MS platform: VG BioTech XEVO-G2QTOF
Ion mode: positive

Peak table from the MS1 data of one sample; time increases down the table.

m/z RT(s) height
540.237 404 1.7e2
616.300 404 1.3e2
513.214 404 1.2e2
503.214 404 2.7e2
595.268 404 2.6e2
721.378 404 2.2e2
293.207 404 2.0e2
544.221 404 1.6e2
149.929 404 1.5e2
579.171 404 4.7e2
509.192 404 3.2e2
586.302 404 2.5e2
587.293 404 1.2e2
557.248 405 2.0e2
465.217 405 1.4e2
595.258 405 1.4e2
523.215 405 4.3e2
449.110 405 4.0e2
224.167 405 2.6e2
504.214 405 1.4e2
295.225 405 1.4e2
557.267 405 1.7e2
563.203 405 1.3e2
113.015 405 1.3e2
579.180 406 5.7e2
224.164 406 2.4e2
111.523 406 2.1e2
586.287 406 4.7e2
271.242 406 3.0e2
559.250 406 2.7e2
195.995 406 1.3e2
537.178 406 1.3e2
112.518 406 1.3e2
578.184 406 1.9e2
128.949 406 1.6e2
158.985 406 1.2e2
648.202 407 1.6e2
130.050 407 1.4e2
922.407 407 1.3e2
481.218 407 4.9e2
